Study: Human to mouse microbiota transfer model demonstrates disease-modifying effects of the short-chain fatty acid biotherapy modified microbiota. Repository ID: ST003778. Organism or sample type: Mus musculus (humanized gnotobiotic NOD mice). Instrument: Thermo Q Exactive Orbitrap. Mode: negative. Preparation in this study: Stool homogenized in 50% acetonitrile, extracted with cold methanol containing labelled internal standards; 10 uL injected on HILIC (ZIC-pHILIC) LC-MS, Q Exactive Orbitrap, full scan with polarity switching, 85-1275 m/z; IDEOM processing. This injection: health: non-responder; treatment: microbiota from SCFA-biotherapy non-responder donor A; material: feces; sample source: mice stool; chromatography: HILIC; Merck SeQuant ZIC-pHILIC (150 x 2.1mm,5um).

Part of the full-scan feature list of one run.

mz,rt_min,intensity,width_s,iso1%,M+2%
377.087,7.66,4.5e6,9,-,-
273.171,7.66,4.5e6,10,-,-
256.065,7.66,4.5e6,9,-,-
312.108,7.66,4.4e6,10,-,-
383.207,7.66,4.3e6,9,-,-
317.139,7.66,4.3e6,8,-,-
322.128,7.66,4.3e6,7,-,-
350.124,7.66,4.2e6,7,-,-
355.103,7.66,4.2e6,13,-,-
278.103,7.66,4.2e6,7,-,-
304.131,7.66,4.2e6,7,-,-
180.067,7.66,3.9e6,7,-,-
322.093,7.66,3.8e6,9,-,-
225.077,7.66,3.8e6,11,-,-
365.135,7.66,3.8e6,5,-,-
367.212,7.66,3.7e6,7,-,-
139.040,7.66,3.7e6,7,-,-
266.103,7.66,3.6e6,6,-,-
255.088,7.66,3.5e6,11,-,-
208.062,7.66,3.5e6,7,-,-
227.140,7.66,3.5e6,7,-,-
329.233,7.66,3.4e6,7,-,-
196.596,7.66,3.3e6,10,-,-
298.130,7.66,3.3e6,11,-,-
101.061,7.68,6.6e7,5,6,-
264.088,7.68,5.0e7,9,-,-
271.083,7.68,3.5e7,19,11,9
201.124,7.68,3.3e7,9,10,-
267.051,7.68,1.9e7,11,17,-
113.024,7.68,1.3e7,5,-,-
423.275,7.68,1.3e7,8,31,-
361.223,7.68,1.1e7,8,24,-
307.071,7.68,1.0e7,8,-,-
135.045,7.68,8.6e6,8,-,-
210.077,7.68,8.4e6,9,-,-
458.277,7.68,7.3e6,6,-,-
293.151,7.68,7.3e6,9,-,-
259.155,7.68,6.9e6,10,-,-
427.234,7.68,6.6e6,8,-,-
286.175,7.68,6.6e6,8,-,-
278.067,7.68,6.5e6,6,-,-
359.208,7.68,6.3e6,8,-,-
227.104,7.68,6.3e6,7,-,-
301.120,7.68,6.3e6,5,-,-
325.141,7.68,6.2e6,8,-,-
235.107,7.68,6.0e6,7,-,-
236.056,7.68,5.6e6,9,-,-
172.110,7.68,5.5e6,8,-,-
91.055,7.68,5.4e6,7,-,-
250.072,7.68,5.4e6,9,-,-
272.161,7.68,5.0e6,7,-,-
240.088,7.68,4.8e6,10,-,-
219.088,7.68,4.5e6,7,-,-
441.146,7.68,4.5e6,6,-,-
547.277,7.68,4.3e6,8,-,-
308.077,7.68,4.2e6,9,-,-
539.252,7.68,4.1e6,5,44,-
140.072,7.68,4.1e6,5,-,-
260.114,7.68,3.9e6,10,-,-
181.050,7.68,3.8e6,14,-,-
401.218,7.68,3.8e6,8,-,-
233.103,7.68,3.8e6,5,-,-
128.035,7.68,3.6e6,8,-,-
216.078,7.68,3.6e6,8,-,-
393.194,7.68,3.6e6,12,-,-
273.098,7.68,3.6e6,6,-,-
353.172,7.68,3.4e6,10,-,-
306.098,7.68,3.4e6,10,-,-
215.140,7.68,3.3e6,5,-,-
287.077,7.69,1.8e7,12,-,-
117.056,7.69,1.8e7,10,-,-
149.028,7.69,1.5e7,9,-,-
257.067,7.69,1.5e7,12,-,-
256.119,7.69,1.2e7,10,-,-
103.040,7.69,6.3e6,9,-,-
169.050,7.69,5.4e6,13,-,-
190.054,7.69,4.4e6,7,-,-
283.131,7.69,3.7e6,8,-,-
290.104,7.69,3.7e6,9,-,-
189.077,7.69,3.6e6,12,-,-
282.097,7.69,3.5e6,13,-,-
375.177,7.69,3.4e6,9,-,-
287.186,7.71,5.8e7,9,16,-
227.129,7.71,3.1e7,10,15,-
172.061,7.71,1.0e7,11,-,-
343.103,7.71,6.4e6,13,-,-
186.023,7.71,6.1e6,10,-,-
211.061,7.71,5.9e6,13,-,-
198.041,7.71,5.6e6,11,-,-
238.072,7.71,4.7e6,11,-,-
311.078,7.71,4.6e6,12,-,-
235.082,7.71,4.3e6,14,-,-
243.115,7.72,1.8e8,13,30,-
87.045,7.72,1.4e8,11,6,-
184.061,7.72,1.4e7,13,9,-
227.056,7.72,1.1e7,11,-,-
175.061,7.72,8.9e6,8,-,-
241.072,7.72,8.7e6,14,-,-
187.061,7.72,8.3e6,8,-,-
245.067,7.72,7.8e6,12,-,-
166.051,7.72,5.5e6,13,-,-
286.093,7.72,3.9e6,24,-,-
487.237,7.74,4.7e7,14,29,9
215.056,7.74,1.5e7,13,14,-
199.061,7.74,9.7e6,12,-,-
176.039,7.74,7.9e6,10,-,-
213.041,7.74,6.7e6,13,-,-
189.040,7.74,6.1e6,12,-,-
161.082,7.74,5.3e6,10,-,-
114.056,7.74,5.2e6,10,-,-
253.131,7.74,4.7e6,10,-,-
212.056,7.74,4.5e6,32,-,-
185.045,7.75,4.2e7,11,9,-
213.077,7.75,4.9e6,13,-,-
168.030,7.75,4.0e6,9,-,-
196.061,7.77,4.2e7,12,11,-
220.073,7.77,4.2e6,12,-,-
179.002,7.77,3.6e6,10,-,-
197.045,7.78,8.5e6,14,-,-
203.056,7.80,2.1e7,20,10,3
193.050,7.80,1.5e7,11,10,-
171.030,7.81,5.1e6,12,-,-
287.056,7.86,1.4e7,21,-,-
222.089,7.86,4.1e6,19,-,-
205.072,7.89,1.2e7,17,-,-
119.050,7.89,5.9e6,12,-,-
165.056,7.90,2.2e8,12,10,1
121.066,7.90,1.2e7,12,9,-
173.045,7.90,9.6e6,35,-,-
431.119,7.92,6.0e6,17,25,-
186.077,7.92,5.6e6,54,-,-
157.062,7.98,3.0e7,11,7,1
122.025,7.99,6.2e6,15,7,-
181.018,7.99,4.9e6,14,-,-
228.088,8.01,7.7e6,26,-,-
217.072,8.02,7.2e6,22,-,-
301.056,8.02,4.4e6,14,13,-
226.072,8.04,6.1e6,36,-,-
222.044,8.06,5.7e6,17,10,-
258.146,8.06,3.5e6,54,-,-
190.051,8.07,1.9e8,14,11,1
187.109,8.07,5.4e6,60,-,-
146.061,8.10,1.2e7,14,-,-
184.109,8.12,6.0e6,12,9,-
229.072,8.13,3.7e7,22,12,2
185.057,8.13,3.2e7,14,7,-
206.013,8.16,5.2e6,14,-,-
284.126,8.18,8.8e6,43,-,-
225.088,8.21,1.8e7,48,-,-
264.088,8.21,1.3e7,14,25,-
217.119,8.21,8.5e6,36,-,-
311.125,8.21,4.3e6,20,15,-
209.012,8.22,3.6e6,55,-,-
196.061,8.24,7.8e6,15,8,-
214.072,8.27,3.5e6,53,-,-
161.045,8.36,2.3e8,18,7,-
87.008,8.36,6.6e6,18,-,-
165.056,8.40,2.9e7,14,9,-
216.088,8.40,8.6e6,37,10,-
371.266,8.42,3.6e6,41,-,-
159.030,8.48,8.2e6,15,8,8
259.082,8.48,6.2e6,55,13,-
184.061,8.49,1.0e7,20,10,-
232.084,8.54,3.3e6,16,-,-
236.056,8.57,4.6e7,15,13,1
171.030,8.57,1.3e7,15,-,-
254.067,8.57,6.1e6,25,-,-
182.046,8.58,5.7e6,14,9,-
192.067,8.58,3.7e6,15,11,-
347.113,8.60,5.0e6,15,-,-
231.051,8.61,2.9e7,17,11,2
144.045,8.63,6.0e6,16,-,-
257.067,8.63,5.3e6,28,15,-
199.061,8.64,3.0e7,23,12,-
188.035,8.64,2.2e7,15,18,-
373.177,8.64,3.3e6,19,26,-
143.046,8.67,2.9e7,13,3,-
125.024,8.67,3.6e6,27,-,-
234.044,8.70,1.9e7,14,9,3
164.986,8.72,1.9e7,14,4,6
202.108,8.72,4.0e6,30,10,-
218.103,8.75,5.4e6,35,-,-
156.067,8.75,4.4e6,21,9,-
124.040,8.75,3.7e6,131,-,-
315.066,8.75,3.6e6,15,-,-
177.023,8.81,4.9e6,18,-,-
198.077,8.82,4.3e6,24,-,-
213.077,8.82,3.9e6,29,-,-
201.040,8.84,6.3e6,30,-,-
244.130,8.84,3.6e6,43,-,-
87.009,8.87,5.8e6,21,-,-
220.101,8.87,5.4e6,16,13,-
153.019,8.89,1.1e7,15,7,-
212.056,8.89,5.1e6,15,10,-
168.067,8.90,8.7e6,15,-,-
161.045,8.92,1.4e8,19,7,-
163.061,8.92,2.6e7,19,-,-
221.067,8.93,9.3e6,24,8,4
205.072,8.98,7.5e6,34,9,-
183.066,8.98,4.2e6,18,-,-
225.007,8.99,4.8e7,25,7,4
147.066,8.99,3.9e6,28,-,-
228.033,9.11,4.2e6,15,15,-
206.997,9.13,4.2e7,13,7,5
262.083,9.16,7.4e6,18,13,-
234.063,9.19,3.4e6,16,-,-
269.067,9.22,9.5e6,24,-,-
191.056,9.29,3.7e6,24,8,-
165.067,9.31,1.8e7,23,10,-
184.061,9.31,3.9e6,18,11,-
251.078,9.35,1.5e7,15,10,-
233.067,9.37,4.7e6,80,-,-
243.124,9.38,6.5e6,15,-,-
199.061,9.40,7.6e6,23,-,-
181.051,9.41,7.3e6,16,12,-
307.082,9.44,1.3e7,16,18,-
403.172,9.55,5.4e6,35,18,-
187.072,9.61,4.0e7,14,-,-
185.045,9.63,1.4e7,21,9,-
204.088,9.63,5.0e6,26,10,-
133.051,9.64,7.7e6,27,6,-
177.040,9.64,4.5e6,16,-,-
234.098,9.69,4.0e6,17,11,-
254.067,9.70,2.2e7,17,11,-
154.051,9.76,5.8e6,17,9,-
172.061,9.78,1.8e7,33,-,-
269.126,9.78,7.2e6,17,-,-
215.056,9.79,1.2e7,26,9,-
188.093,9.82,5.4e6,35,10,-
111.020,9.85,1.0e7,15,6,-
243.062,9.85,4.0e6,15,10,-
200.056,9.87,4.1e6,28,-,-
164.072,9.91,2.2e7,15,9,-
194.997,9.91,1.1e7,18,6,5
361.114,9.93,9.3e6,22,18,5
240.088,9.94,4.0e6,45,9,-
253.119,9.97,1.9e7,16,-,-
272.077,10.00,4.5e6,70,11,-
89.024,10.02,6.2e6,24,-,-
245.139,10.02,5.0e6,13,17,-
206.997,10.06,1.3e8,15,7,5
251.077,10.08,5.8e6,24,8,-
332.078,10.14,6.1e6,17,19,-
135.031,10.17,8.2e6,14,8,-
226.083,10.25,6.1e6,16,9,-
220.073,10.25,3.5e6,23,-,-
235.082,10.28,6.1e6,58,-,-
211.028,10.29,1.5e7,28,8,5
249.062,10.29,4.6e6,19,-,-
172.007,10.32,5.8e6,14,-,-
239.067,10.32,3.4e6,16,-,-
259.082,10.34,6.1e6,27,-,-
305.088,10.35,4.8e6,62,-,-
201.040,10.35,3.3e6,24,17,-
271.082,10.43,4.1e6,24,-,-
225.007,10.44,7.7e7,33,7,5
285.109,10.44,4.8e6,21,-,-
297.109,10.44,4.7e6,20,14,-
270.098,10.46,8.2e6,24,11,-
173.057,10.47,3.6e6,24,8,-
133.051,10.50,6.9e6,24,-,-
128.035,10.50,6.8e6,24,7,-
130.087,10.53,2.9e7,15,7,-
283.094,10.53,3.6e6,16,13,-
252.099,10.55,8.1e6,16,12,-
184.061,10.55,5.8e6,19,-,-
202.072,10.56,6.8e7,26,9,1
323.098,10.56,3.1e7,18,-,-
137.104,10.56,4.7e6,15,-,-
324.101,10.61,4.0e6,19,21,-
139.051,10.65,2.7e7,15,7,-
277.093,10.70,9.8e6,69,13,-
238.072,10.70,5.0e6,18,-,-
167.002,10.70,3.3e6,14,-,-
161.045,10.71,1.6e7,33,6,-
331.118,10.76,5.3e6,16,19,-
206.066,10.76,4.5e6,16,-,-
139.040,10.79,5.2e6,18,-,-
206.083,10.79,4.9e6,5,-,-
206.013,10.79,4.7e6,15,-,-
206.046,10.82,6.4e8,15,11,1
227.023,10.82,1.1e8,25,16,2
162.056,10.82,2.3e7,15,-,-
163.061,10.82,1.9e7,25,-,-
413.099,10.83,1.0e7,12,23,-
135.031,10.83,9.3e6,14,-,-
245.049,10.83,8.2e6,14,-,-
267.073,10.86,5.1e7,15,12,-
269.066,10.86,1.7e7,18,15,-
206.030,10.86,3.8e6,7,-,-
305.070,10.88,3.9e7,17,15,-
152.031,10.88,2.6e7,14,14,-
191.002,10.88,2.2e7,15,8,5
266.089,10.89,8.5e6,17,-,-
229.018,10.91,4.8e6,26,-,-
305.125,10.92,5.1e6,16,-,-
217.108,10.97,8.4e6,13,12,-
226.036,11.00,1.4e7,17,6,-
286.093,11.00,8.8e6,33,-,-
183.030,11.00,4.2e6,18,-,-
241.108,11.02,1.2e7,15,13,-
231.051,11.05,6.3e6,17,-,-
214.072,11.06,9.8e6,26,9,-
203.056,11.12,1.3e7,18,9,-
159.077,11.14,7.4e6,16,7,-
174.077,11.15,4.8e6,15,9,-
229.072,11.17,1.9e7,19,10,2
119.035,11.18,7.6e6,20,4,-
177.040,11.20,1.4e7,17,8,2
287.125,11.20,1.3e7,19,14,-
149.072,11.21,7.5e6,17,10,-
247.119,11.24,9.6e6,15,12,3
187.098,11.27,1.0e7,14,-,-
199.061,11.27,3.8e6,19,-,-
158.046,11.30,3.5e7,20,7,-
289.093,11.36,1.3e7,19,-,-
148.044,11.36,9.2e6,15,-,-
272.077,11.36,5.5e6,22,12,-
201.052,11.41,3.5e6,15,8,-
179.056,11.49,9.9e6,24,8,-
239.092,11.49,3.6e6,36,-,-
221.067,11.52,1.0e7,25,8,-
217.072,11.53,1.9e7,20,10,2
203.083,11.59,6.1e6,18,-,-
124.991,11.62,1.6e7,13,3,5
259.130,11.64,5.0e6,21,13,-
205.072,11.68,1.2e7,26,-,-
215.056,11.68,6.6e6,16,10,-
182.046,11.70,1.0e7,17,8,-
147.030,11.70,3.9e6,15,-,-
267.072,11.76,4.7e6,17,-,-
133.051,11.76,3.9e6,25,7,-
307.086,11.77,3.4e6,16,-,-
153.039,11.79,3.4e6,15,-,-
274.141,11.82,3.6e6,17,13,-
318.083,11.83,6.0e6,18,-,-
177.040,11.83,4.7e6,24,-,-
242.078,11.83,4.3e6,29,-,-
163.061,11.89,6.3e6,21,8,-
251.077,11.95,4.3e6,28,-,-
214.072,11.95,4.2e6,18,10,-
187.036,11.98,4.3e6,15,-,-
181.051,12.00,5.4e7,15,10,1
137.061,12.00,4.0e7,15,9,-
253.093,12.03,4.6e6,19,12,-
203.032,12.03,4.1e6,15,-,-
258.182,12.12,4.3e6,31,-,-
301.104,12.15,1.2e7,21,12,-
255.135,12.15,8.0e6,15,13,-
323.099,12.20,7.5e6,107,-,-
149.045,12.23,1.1e8,20,6,-
197.012,12.23,2.1e7,15,6,5
294.084,12.23,1.4e7,18,12,-
387.060,12.24,2.1e7,49,14,-
215.056,12.32,4.9e6,19,10,-
275.077,12.32,4.6e6,21,11,-
116.072,12.36,1.0e7,16,-,-
105.019,12.36,7.3e6,16,4,-
179.056,12.39,1.7e7,21,7,-
200.056,12.42,4.4e6,28,-,-
290.088,12.45,1.2e8,48,12,2
254.067,12.45,2.0e7,29,13,-
263.056,12.45,8.5e6,16,15,-
216.099,12.47,4.0e6,20,7,-
100.986,12.53,9.5e6,145,-,-
200.068,12.56,4.7e6,17,-,-
227.023,12.59,5.9e7,17,7,4
300.120,12.60,4.2e6,21,-,-
222.039,12.65,6.0e6,30,12,-
155.002,12.66,1.8e7,13,-,-
114.056,12.68,2.7e7,15,6,-
303.120,12.68,3.5e6,28,18,-
426.126,12.69,9.8e6,22,-,-
330.061,12.69,5.6e6,15,-,-
359.157,12.71,9.7e6,22,17,-
271.130,12.71,4.9e6,16,14,-
203.067,12.71,3.7e6,22,9,-
144.975,12.72,4.2e6,146,-,-
178.072,12.74,3.8e6,15,7,-
191.056,12.79,6.3e6,24,10,-
135.030,12.80,1.3e7,18,5,-
172.061,12.83,7.0e6,26,7,-
190.072,12.83,3.5e6,23,11,-
217.046,12.88,3.8e6,16,-,-
262.093,12.91,1.2e7,33,-,-
326.100,12.98,4.6e6,18,15,-
321.049,13.03,1.3e7,15,12,-
180.067,13.04,1.4e7,18,11,-
165.040,13.07,1.5e7,36,6,-
253.093,13.07,6.6e6,17,-,-
274.105,13.09,1.1e7,24,-,-
179.056,13.15,1.3e7,28,-,-
180.981,13.19,4.3e6,15,-,-
389.076,13.22,8.2e6,19,-,-
312.095,13.22,6.7e6,18,-,-
313.140,13.32,5.0e6,18,16,-
318.131,13.36,4.0e6,36,-,-
247.082,13.39,6.8e6,24,-,-
426.126,13.45,4.8e6,25,19,-
257.114,13.45,4.3e6,35,7,-
